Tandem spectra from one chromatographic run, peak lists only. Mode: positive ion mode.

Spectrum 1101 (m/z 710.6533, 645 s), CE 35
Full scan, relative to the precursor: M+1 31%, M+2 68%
peak_mz  intensity
290.8491  6
374.7122  3
458.0073  3
458.6942  21
542.4564  100
625.6635  2
626.3416  18

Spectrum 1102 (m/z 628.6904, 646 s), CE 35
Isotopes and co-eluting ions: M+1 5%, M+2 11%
peak_mz  intensity
290.7361  1
292.8400  1
460.4914  16
542.4655  13
544.4596  100

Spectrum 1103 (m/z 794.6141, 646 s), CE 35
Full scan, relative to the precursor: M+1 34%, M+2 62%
peak_mz  intensity
290.8521  5
458.4931  20
542.3885  100
625.8434  7
626.4680  33
709.6392  8
710.2846  49

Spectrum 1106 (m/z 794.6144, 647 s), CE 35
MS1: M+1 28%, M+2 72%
peak_mz  intensity
290.8282  4
374.6508  2
542.4620  100
625.5117  2
626.3702  35
709.7945  17
710.4024  36

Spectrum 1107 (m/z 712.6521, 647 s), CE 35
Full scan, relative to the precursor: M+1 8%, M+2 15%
peak_mz  intensity
290.8153  6
376.3904  2
459.9493  8
542.4390  40
543.8792  37
544.5425  100
626.3661  5
627.5243  10
628.3366  27

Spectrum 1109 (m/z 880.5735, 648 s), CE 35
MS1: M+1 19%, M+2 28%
peak_mz  intensity
458.5317  14
542.5488  39
544.5411  84
626.4182  15
628.4201  43
710.1693  26
712.2480  83
794.1135  18
795.6559  46
796.3211  100

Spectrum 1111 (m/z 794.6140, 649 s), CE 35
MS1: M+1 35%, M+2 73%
peak_mz  intensity
290.7306  5
458.5500  21
542.4944  100
625.9007  8
626.5272  36
709.6920  13
710.3122  48

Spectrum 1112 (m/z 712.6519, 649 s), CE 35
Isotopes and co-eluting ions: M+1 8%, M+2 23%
peak_mz  intensity
290.8335  3
292.8122  4
458.5193  10
459.8973  5
542.5054  33
543.6974  13
544.4669  100
626.2845  3
627.3760  4
628.4275  25

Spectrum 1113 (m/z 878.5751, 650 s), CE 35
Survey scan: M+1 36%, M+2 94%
peak_mz  intensity
290.6882  3
458.4186  28
459.1346  2
542.4376  100
625.7359  5
626.3496  35
708.8961  4
710.2903  78
793.7897  21
794.4405  56

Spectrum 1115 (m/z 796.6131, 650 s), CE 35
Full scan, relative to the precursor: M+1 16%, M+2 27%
peak_mz  intensity
460.6810  16
542.4937  49
543.8467  16
544.5027  100
626.3135  14
627.7130  12
628.4052  39
710.1810  9
711.3996  15
712.2909  77

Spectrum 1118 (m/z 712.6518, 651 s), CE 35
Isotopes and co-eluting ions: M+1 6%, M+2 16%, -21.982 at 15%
peak_mz  intensity
290.8708  4
292.8045  5
458.4708  18
460.4365  27
542.4559  38
544.0530  30
544.6544  100
626.2564  7
627.3203  3
628.3970  32

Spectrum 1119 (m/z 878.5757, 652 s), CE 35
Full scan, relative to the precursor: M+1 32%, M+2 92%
peak_mz  intensity
290.8945  5
374.8097  2
458.5205  30
542.5257  93
625.8851  16
626.5336  41
710.1431  92
792.5510  3
793.4982  12
794.2198  100

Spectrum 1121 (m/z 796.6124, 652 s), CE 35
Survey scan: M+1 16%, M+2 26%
peak_mz  intensity
290.7433  5
542.4673  55
544.0434  31
544.6570  100
626.3340  14
627.5931  6
628.4525  49
710.3263  14
711.6093  19
712.3552  95

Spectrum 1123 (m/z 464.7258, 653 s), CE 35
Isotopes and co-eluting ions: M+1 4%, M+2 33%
peak_mz  intensity
380.7370  100

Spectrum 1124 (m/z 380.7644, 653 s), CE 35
peak_mz  intensity
212.8911  2
296.7538  100

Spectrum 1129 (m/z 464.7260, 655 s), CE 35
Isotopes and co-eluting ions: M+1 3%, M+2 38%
peak_mz  intensity
380.7043  100

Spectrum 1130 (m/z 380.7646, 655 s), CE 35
peak_mz  intensity
212.8232  2
296.7414  100

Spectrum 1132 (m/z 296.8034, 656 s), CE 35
peak_mz  intensity
212.7983  100

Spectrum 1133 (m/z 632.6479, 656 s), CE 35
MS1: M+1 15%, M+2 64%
peak_mz  intensity
380.6972  7
464.5635  33
548.4396  100

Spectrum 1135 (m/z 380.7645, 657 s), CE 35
peak_mz  intensity
212.9035  2
296.7216  100

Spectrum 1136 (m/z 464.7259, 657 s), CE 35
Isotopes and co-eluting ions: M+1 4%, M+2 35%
peak_mz  intensity
380.6568  100

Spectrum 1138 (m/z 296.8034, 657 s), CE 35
peak_mz  intensity
212.7935  100

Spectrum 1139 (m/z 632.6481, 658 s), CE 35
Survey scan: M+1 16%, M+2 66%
peak_mz  intensity
380.7507  8
548.4913  100

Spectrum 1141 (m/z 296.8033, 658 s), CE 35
peak_mz  intensity
212.7964  100

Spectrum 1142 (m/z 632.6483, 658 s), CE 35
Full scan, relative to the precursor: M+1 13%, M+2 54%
peak_mz  intensity
380.7836  9
548.4597  100
590.4837  1

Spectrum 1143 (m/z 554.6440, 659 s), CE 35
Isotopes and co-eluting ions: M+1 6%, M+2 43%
peak_mz  intensity
386.7690  1
470.6607  100
512.6253  4

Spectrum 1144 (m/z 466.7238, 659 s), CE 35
peak_mz  intensity
380.8301  17
382.7549  100

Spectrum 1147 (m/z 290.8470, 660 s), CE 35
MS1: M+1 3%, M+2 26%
peak_mz  intensity
122.7790  2
206.8224  100

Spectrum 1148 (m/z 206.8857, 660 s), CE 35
peak_mz  intensity
112.9648  60
135.1734  100
165.1597  73
178.0475  92
189.2081  73

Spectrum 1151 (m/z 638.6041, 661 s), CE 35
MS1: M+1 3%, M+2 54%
peak_mz  intensity
470.7148  5
552.6766  1
554.6021  100

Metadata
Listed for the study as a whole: Petroselinum crispum, blank sample
Instrument: LTQ-FT (Thermo Fisher Scientific)
Run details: organism: Petroselinum crispum; tissue: shoot; cultivar: Paramount; treatment: greenhouse grown
Dataset: LC-MS analysis of parsley
